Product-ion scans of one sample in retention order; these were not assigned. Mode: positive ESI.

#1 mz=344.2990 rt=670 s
peak_mz & abundance \\
148.1129 & 37 \\
160.0219 & 37 \\
207.2114 & 78 \\
215.8786 & 40 \\
216.0835 & 39 \\
219.0713 & 60 \\
267.2085 & 59 \\
275.1511 & 84 \\
317.2379 & 43 \\
344.2974 & 100 \\

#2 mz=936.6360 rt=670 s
peak_mz & abundance \\
216.0942 & 8 \\
342.1293 & 11 \\
592.3835 & 8 \\
602.3511 & 17 \\
620.3552 & 29 \\
620.3837 & 38 \\
811.4544 & 7 \\
844.3179 & 8 \\
913.5317 & 9 \\
936.6273 & 100 \\

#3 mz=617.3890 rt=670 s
peak_mz & abundance \\
208.1682 & 15 \\
219.1194 & 7 \\
227.1138 & 6 \\
274.1566 & 8 \\
288.1430 & 11 \\
324.1602 & 6 \\
325.1951 & 9 \\
469.3075 & 7 \\
600.4297 & 10 \\
617.3965 & 100 \\

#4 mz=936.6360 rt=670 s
peak_mz & abundance \\
235.0945 & 9 \\
375.2111 & 12 \\
602.3706 & 15 \\
679.7176 & 11 \\
739.3699 & 9 \\
741.4216 & 12 \\
767.4891 & 10 \\
794.9344 & 9 \\
852.0017 & 10 \\
936.6318 & 100 \\

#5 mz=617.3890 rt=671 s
peak_mz & abundance \\
329.1403 & 51 \\
362.1796 & 100 \\
380.1779 & 56 \\
380.1942 & 47 \\
386.1892 & 56 \\
441.3159 & 41 \\
467.1909 & 46 \\
488.2480 & 44 \\
520.0444 & 41 \\
520.3388 & 77 \\

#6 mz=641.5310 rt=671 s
peak_mz & abundance \\
115.0878 & 57 \\
159.0745 & 3 \\
347.3104 & 8 \\
365.3167 & 100 \\
366.3168 & 32 \\
383.3272 & 51 \\
384.3348 & 7 \\
623.5261 & 4 \\

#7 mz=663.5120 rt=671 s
peak_mz & abundance \\
137.0683 & 27 \\
137.0739 & 32 \\
405.3049 & 26 \\
405.3225 & 35 \\
464.3922 & 16 \\
549.4550 & 100 \\
550.4706 & 17 \\
565.6518 & 22 \\
580.1300 & 23 \\
637.3550 & 18 \\

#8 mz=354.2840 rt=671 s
peak_mz & abundance \\
93.0772 & 51 \\
103.0802 & 89 \\
109.1051 & 57 \\
173.0620 & 51 \\
210.8790 & 51 \\
249.1473 & 46 \\
254.8730 & 65 \\
313.2453 & 53 \\
313.2650 & 100 \\
354.2815 & 86 \\

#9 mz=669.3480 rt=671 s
peak_mz & abundance \\
320.2041 & 4 \\
385.1837 & 4 \\
386.2037 & 10 \\
437.0195 & 5 \\
440.6733 & 5 \\
536.4432 & 6 \\
575.5233 & 5 \\
652.4236 & 4 \\
653.3494 & 4 \\
669.3516 & 100 \\

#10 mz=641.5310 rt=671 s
peak_mz & abundance \\
115.0870 & 49 \\
347.3106 & 9 \\
365.3162 & 100 \\
366.3130 & 29 \\
383.3272 & 67 \\
384.3305 & 11 \\

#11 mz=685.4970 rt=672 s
peak_mz & abundance \\
87.0520 & 71 \\
168.0873 & 100 \\
351.1558 & 61 \\
388.2189 & 63 \\
427.2945 & 78 \\
479.3447 & 61 \\
513.0863 & 57 \\
527.1210 & 84 \\
606.0652 & 71 \\
651.3016 & 53 \\

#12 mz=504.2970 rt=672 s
peak_mz & abundance \\
217.1256 & 53 \\
244.2070 & 33 \\
316.3105 & 35 \\
357.2835 & 64 \\
363.1845 & 56 \\
381.1525 & 43 \\
386.1913 & 43 \\
423.3329 & 35 \\
463.2741 & 100 \\
463.3825 & 37 \\

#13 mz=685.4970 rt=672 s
peak_mz & abundance \\
214.1642 & 5 \\
349.2523 & 4 \\
369.7326 & 6 \\
528.4092 & 4 \\
570.0878 & 8 \\
596.3685 & 11 \\
619.0877 & 4 \\
639.3145 & 5 \\
669.2837 & 7 \\
685.5054 & 100 \\

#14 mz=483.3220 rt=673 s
peak_mz & abundance \\
203.1520 & 20 \\
261.1563 & 33 \\
384.2224 & 28 \\
385.1629 & 28 \\
385.1787 & 100 \\
386.1921 & 23 \\
387.2364 & 21 \\
413.2616 & 33 \\
442.3157 & 21 \\
443.2357 & 23 \\

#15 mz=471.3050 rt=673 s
peak_mz & abundance \\
189.1295 & 62 \\
272.0656 & 58 \\
275.1099 & 100 \\
275.2495 & 45 \\
276.1126 & 74 \\
318.1398 & 42 \\
373.2791 & 48 \\
387.1768 & 50 \\
431.3108 & 44 \\
431.3395 & 50 \\

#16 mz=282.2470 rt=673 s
peak_mz & abundance \\
67.0574 & 48 \\
81.0699 & 64 \\
93.0678 & 35 \\
93.0745 & 65 \\
95.0878 & 100 \\
97.1025 & 47 \\
107.0834 & 36 \\
109.1035 & 59 \\
121.1053 & 43 \\
240.2730 & 36 \\

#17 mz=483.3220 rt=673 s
peak_mz & abundance \\
244.1760 & 15 \\
316.2873 & 22 \\
329.1775 & 17 \\
347.1700 & 19 \\
358.1689 & 17 \\
360.1901 & 17 \\
385.1804 & 100 \\
408.4210 & 16 \\
441.3712 & 23 \\
442.2574 & 32 \\

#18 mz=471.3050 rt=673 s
peak_mz & abundance \\
135.1221 & 31 \\
137.0605 & 30 \\
195.1005 & 40 \\
257.1604 & 100 \\
275.1049 & 42 \\
275.1162 & 32 \\
286.1971 & 49 \\
386.1758 & 55 \\
430.3122 & 60 \\
471.2999 & 63 \\

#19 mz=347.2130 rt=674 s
peak_mz & abundance \\
77.0392 & 42 \\
125.0694 & 55 \\
133.0999 & 68 \\
149.0421 & 42 \\
149.1287 & 47 \\
167.0507 & 44 \\
167.1230 & 100 \\
177.0744 & 56 \\
189.0763 & 61 \\
273.0872 & 55 \\

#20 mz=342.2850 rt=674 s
peak_mz & abundance \\
167.0909 & 22 \\
171.1255 & 18 \\
201.1779 & 56 \\
217.0764 & 19 \\
270.1367 & 41 \\
301.0791 & 100 \\
325.2029 & 30 \\
326.1904 & 40 \\
326.2110 & 23 \\
342.2889 & 75 \\

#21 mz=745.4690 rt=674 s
peak_mz & abundance \\
336.0883 & 9 \\
389.1371 & 6 \\
519.3170 & 9 \\
529.4776 & 7 \\
552.7985 & 8 \\
615.1816 & 6 \\
682.3065 & 14 \\
705.1042 & 7 \\
712.3063 & 7 \\
745.4746 & 100 \\

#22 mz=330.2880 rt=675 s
peak_mz & abundance \\
173.0382 & 44 \\
188.9573 & 47 \\
201.0785 & 53 \\
215.1549 & 70 \\
257.1441 & 84 \\
272.2441 & 47 \\
283.6951 & 77 \\
285.1077 & 46 \\
289.1554 & 65 \\
303.1715 & 100 \\

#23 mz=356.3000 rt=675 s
peak_mz & abundance \\
104.0358 & 74 \\
108.0951 & 62 \\
129.0710 & 59 \\
175.0612 & 48 \\
216.1486 & 50 \\
237.1660 & 100 \\
275.2163 & 53 \\
275.2295 & 97 \\
283.0169 & 72 \\
339.2166 & 53 \\

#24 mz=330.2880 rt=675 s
peak_mz & abundance \\
133.1046 & 5 \\
153.0403 & 4 \\
172.9969 & 4 \\
186.1284 & 6 \\
193.0703 & 7 \\
268.2900 & 5 \\
273.2835 & 5 \\
302.1913 & 11 \\
314.1955 & 5 \\
330.2861 & 100 \\

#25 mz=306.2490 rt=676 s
peak_mz & abundance \\
81.0691 & 66 \\
95.0928 & 92 \\
109.1027 & 100 \\
112.9980 & 85 \\
138.0984 & 66 \\
166.1236 & 66 \\
194.1596 & 85 \\
219.0488 & 72 \\
250.1577 & 66 \\
263.1789 & 74 \\

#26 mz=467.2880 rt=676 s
peak_mz & abundance \\
299.2076 & 4 \\
305.2217 & 5 \\
381.3219 & 3 \\
385.1796 & 100 \\
386.1735 & 7 \\
386.1906 & 16 \\

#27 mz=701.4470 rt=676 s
peak_mz & abundance \\
148.1266 & 5 \\
158.0440 & 3 \\
370.2701 & 3 \\
401.1540 & 3 \\
462.2069 & 4 \\
496.2752 & 4 \\
528.9875 & 4 \\
619.2186 & 3 \\
625.0474 & 4 \\
701.4542 & 100 \\

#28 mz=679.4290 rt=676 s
peak_mz & abundance \\
280.9907 & 73 \\
337.2267 & 81 \\
410.2539 & 100 \\
425.1617 & 76 \\
473.9120 & 78 \\
508.3175 & 73 \\
521.3198 & 68 \\
599.2603 & 83 \\
621.4894 & 66 \\
641.4178 & 76 \\

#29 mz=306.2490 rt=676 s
peak_mz & abundance \\
109.1035 & 38 \\
146.1021 & 34 \\
149.1401 & 36 \\
157.1026 & 52 \\
191.1809 & 53 \\
209.1332 & 34 \\
263.1767 & 64 \\
264.2109 & 100 \\
276.2442 & 90 \\
278.1949 & 36 \\

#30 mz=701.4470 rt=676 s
peak_mz & abundance \\
319.0550 & 5 \\
331.3026 & 5 \\
389.2725 & 4 \\
401.1541 & 4 \\
427.1908 & 5 \\
465.2384 & 4 \\
548.4525 & 3 \\
619.0284 & 4 \\
693.9276 & 4 \\
701.4511 & 100 \\

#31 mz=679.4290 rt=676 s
peak_mz & abundance \\
283.8482 & 56 \\
383.1656 & 37 \\
478.3228 & 37 \\
479.3116 & 38 \\
490.6956 & 51 \\
540.9355 & 100 \\
560.3475 & 34 \\
574.6172 & 36 \\
636.3636 & 34 \\
638.9750 & 52 \\

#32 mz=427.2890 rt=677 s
peak_mz & abundance \\
171.0033 & 60 \\
293.2328 & 46 \\
301.1427 & 40 \\
301.1547 & 55 \\
302.1327 & 31 \\
363.3057 & 32 \\
386.1764 & 51 \\
386.1918 & 100 \\
387.1637 & 41 \\
387.2821 & 33 \\

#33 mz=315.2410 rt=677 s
peak_mz & abundance \\
71.0904 & 32 \\
83.0864 & 41 \\
95.0891 & 29 \\
149.0607 & 35 \\
216.1803 & 29 \\
233.1519 & 39 \\
246.2212 & 45 \\
259.1770 & 56 \\
286.1723 & 39 \\
297.1714 & 100 \\

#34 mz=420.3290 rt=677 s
peak_mz & abundance \\
145.1121 & 39 \\
161.1091 & 25 \\
186.0926 & 26 \\
193.0648 & 30 \\
221.1674 & 100 \\
222.1886 & 22 \\
223.1849 & 38 \\
259.1227 & 21 \\
379.2284 & 53 \\
380.2258 & 28 \\

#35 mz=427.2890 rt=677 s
peak_mz & abundance \\
127.1160 & 7 \\
171.0067 & 8 \\
189.0166 & 44 \\
190.0319 & 10 \\
301.1447 & 100 \\
302.1463 & 13 \\
315.1208 & 9 \\
386.1792 & 19 \\
386.3217 & 7 \\
387.1852 & 12 \\

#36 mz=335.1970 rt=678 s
peak_mz & abundance \\
81.0692 & 84 \\
81.0764 & 91 \\
95.0838 & 59 \\
95.0932 & 38 \\
100.0779 & 34 \\
137.1350 & 100 \\
215.1435 & 41 \\
279.1946 & 49 \\
294.2222 & 34 \\
318.2344 & 97 \\

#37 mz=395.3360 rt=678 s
peak_mz & abundance \\
81.0779 & 54 \\
96.0858 & 86 \\
109.1006 & 100 \\
119.0869 & 50 \\
184.0817 & 91 \\
267.2520 & 89 \\
324.2031 & 50 \\
353.3489 & 95 \\
355.2946 & 50 \\
378.3295 & 73 \\

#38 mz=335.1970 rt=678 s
peak_mz & abundance \\
79.0559 & 50 \\
105.0691 & 50 \\
105.0760 & 69 \\
109.0951 & 67 \\
109.1012 & 54 \\
123.1101 & 100 \\
141.1253 & 50 \\
177.0781 & 60 \\
293.1432 & 54 \\
321.1837 & 52 \\

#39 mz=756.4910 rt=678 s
peak_mz & abundance \\
95.0545 & 2 \\
140.0736 & 2 \\
342.1656 & 1 \\
515.4248 & 2 \\
556.3525 & 3 \\
585.0839 & 1 \\
669.2839 & 2 \\
687.3707 & 1 \\
742.3263 & 1 \\
756.4966 & 100 \\

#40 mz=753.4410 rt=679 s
peak_mz & abundance \\
81.0769 & 4 \\
140.0648 & 4 \\
300.1631 & 17 \\
462.9565 & 5 \\
528.3345 & 8 \\
585.4405 & 5 \\
612.4259 & 100 \\
613.4182 & 15 \\
613.4420 & 26 \\
753.4446 & 30 \\

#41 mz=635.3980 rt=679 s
peak_mz & abundance \\
124.0787 & 45 \\
283.0271 & 64 \\
345.2454 & 100 \\
376.1279 & 50 \\
467.2085 & 60 \\
495.4060 & 83 \\
505.3328 & 69 \\
594.2339 & 48 \\
600.4102 & 45 \\
608.3963 & 69 \\

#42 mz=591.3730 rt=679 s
peak_mz & abundance \\
117.0962 & 43 \\
140.0729 & 43 \\
207.0764 & 47 \\
213.0177 & 86 \\
213.0515 & 63 \\
379.3269 & 47 \\
416.9460 & 100 \\
480.3013 & 59 \\
548.3539 & 88 \\
555.3763 & 59 \\

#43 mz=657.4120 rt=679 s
peak_mz & abundance \\
164.0975 & 51 \\
399.2310 & 64 \\
428.7001 & 45 \\
459.2774 & 54 \\
459.2986 & 100 \\
471.2981 & 47 \\
504.8332 & 54 \\
615.3695 & 64 \\
640.3342 & 66 \\
640.5123 & 60 \\

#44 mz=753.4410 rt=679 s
peak_mz & abundance \\
300.1572 & 25 \\
494.9312 & 6 \\
571.0372 & 5 \\
584.4246 & 7 \\
612.3906 & 6 \\
612.4297 & 100 \\
612.4553 & 25 \\
613.3548 & 9 \\
613.4280 & 49 \\
654.7739 & 6 \\

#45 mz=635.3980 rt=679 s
peak_mz & abundance \\
265.1944 & 46 \\
340.1412 & 39 \\
345.7131 & 39 \\
393.2265 & 39 \\
495.4044 & 100 \\
495.4321 & 48 \\
535.8779 & 41 \\
537.2324 & 46 \\
601.4509 & 89 \\
618.8472 & 59 \\

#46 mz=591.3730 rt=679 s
peak_mz & abundance \\
175.1348 & 9 \\
191.1534 & 6 \\
265.1739 & 10 \\
278.0474 & 6 \\
363.2597 & 6 \\
472.2672 & 6 \\
488.3516 & 7 \\
508.2760 & 7 \\
555.5790 & 12 \\
591.3735 & 100 \\

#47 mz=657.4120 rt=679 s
peak_mz & abundance \\
239.8763 & 100 \\
250.1728 & 46 \\
385.1888 & 84 \\
407.0491 & 44 \\
486.9073 & 49 \\
546.4610 & 51 \\
563.2821 & 82 \\
601.2616 & 75 \\
618.2736 & 89 \\
641.4900 & 56 \\

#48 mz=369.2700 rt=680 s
peak_mz & abundance \\
86.0638 & 35 \\
157.1134 & 49 \\
202.0868 & 100 \\
222.9821 & 45 \\
231.1014 & 36 \\
265.1043 & 47 \\
268.2113 & 31 \\
327.0965 & 42 \\
328.2598 & 30 \\
353.2387 & 46 \\

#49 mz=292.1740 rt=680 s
peak_mz & abundance \\
129.0677 & 44 \\
208.1171 & 39 \\
221.1091 & 53 \\
221.1201 & 100 \\
221.1294 & 31 \\
222.1361 & 54 \\
223.1107 & 53 \\
233.1280 & 47 \\
235.1340 & 91 \\
249.1507 & 48 \\

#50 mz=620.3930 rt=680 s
peak_mz & abundance \\
116.0855 & 30 \\
163.0733 & 29 \\
314.2938 & 40 \\
318.0830 & 30 \\
417.2949 & 47 \\
427.3154 & 30 \\
478.3167 & 59 \\
479.1353 & 41 \\
497.1989 & 100 \\
548.7839 & 32 \\

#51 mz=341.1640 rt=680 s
peak_mz & abundance \\
122.1089 & 24 \\
211.0557 & 51 \\
225.0765 & 54 \\
226.0791 & 29 \\
226.0882 & 37 \\
253.1091 & 59 \\
267.1235 & 30 \\
281.0664 & 39 \\
301.0748 & 48 \\
324.2001 & 100 \\

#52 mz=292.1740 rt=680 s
peak_mz & abundance \\
105.0697 & 56 \\
109.0656 & 79 \\
221.1187 & 52 \\
221.1270 & 60 \\
232.1226 & 79 \\
235.1338 & 86 \\
236.1421 & 68 \\
250.0728 & 69 \\
277.0907 & 100 \\
277.1920 & 65 \\

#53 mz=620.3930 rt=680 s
peak_mz & abundance \\
147.0838 & 77 \\
421.2697 & 100 \\
455.1536 & 41 \\
459.0536 & 37 \\
478.1316 & 41 \\
547.3752 & 69 \\
575.3127 & 33 \\
609.5264 & 55 \\
610.5809 & 33 \\
615.6532 & 36 \\

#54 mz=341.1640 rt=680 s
peak_mz & abundance \\
200.0724 & 40 \\
204.1614 & 31 \\
211.0658 & 62 \\
219.1051 & 34 \\
225.0787 & 72 \\
229.1128 & 49 \\
239.0899 & 75 \\
295.1489 & 42 \\
324.1912 & 100 \\
324.2021 & 35 \\

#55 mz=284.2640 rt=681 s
peak_mz & abundance \\
88.0750 & 9 \\
117.0747 & 10 \\
171.1098 & 15 \\
172.1723 & 32 \\
172.1796 & 10 \\
192.0797 & 14 \\
199.1414 & 12 \\
228.2270 & 46 \\
228.2386 & 100 \\
229.2452 & 15 \\

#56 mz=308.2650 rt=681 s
peak_mz & abundance \\
81.0720 & 37 \\
95.0834 & 100 \\
97.0682 & 26 \\
107.0848 & 25 \\
109.1021 & 36 \\
111.0822 & 36 \\
133.1083 & 37 \\
154.1358 & 25 \\
238.1589 & 32 \\
308.2696 & 36 \\

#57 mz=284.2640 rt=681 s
peak_mz & abundance \\
88.0791 & 6 \\
102.0939 & 23 \\
131.0830 & 6 \\
143.0899 & 5 \\
172.1645 & 10 \\
172.1713 & 17 \\
228.2321 & 100 \\
229.2341 & 11 \\
242.0830 & 5 \\
242.1167 & 9 \\

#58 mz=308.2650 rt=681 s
peak_mz & abundance \\
81.0700 & 24 \\
93.0754 & 30 \\
95.0866 & 100 \\
105.0694 & 23 \\
121.1063 & 37 \\
123.1217 & 18 \\
133.1041 & 24 \\
135.1187 & 26 \\
137.1045 & 27 \\
213.0921 & 28 \\

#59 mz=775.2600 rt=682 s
peak_mz & abundance \\
174.1206 & 3 \\
370.3009 & 3 \\
393.2562 & 3 \\
453.2768 & 3 \\
521.3373 & 4 \\
620.5658 & 3 \\
658.3434 & 4 \\
689.3230 & 3 \\
746.4797 & 12 \\
775.2682 & 100 \\

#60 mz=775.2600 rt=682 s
peak_mz & abundance \\
103.0428 & 12 \\
160.1134 & 9 \\
221.1360 & 8 \\
445.1347 & 18 \\
492.4060 & 10 \\
510.0757 & 8 \\
530.7243 & 8 \\
532.1450 & 8 \\
658.3152 & 11 \\
775.2603 & 100 \\

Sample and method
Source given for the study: cover crops
Preparation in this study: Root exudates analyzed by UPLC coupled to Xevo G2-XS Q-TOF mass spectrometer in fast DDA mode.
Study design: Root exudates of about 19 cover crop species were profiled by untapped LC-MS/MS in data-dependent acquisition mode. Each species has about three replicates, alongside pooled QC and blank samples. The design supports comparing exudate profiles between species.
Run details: material: root exudate
Data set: CoverCrop RootExudates LCMS/MS DDA
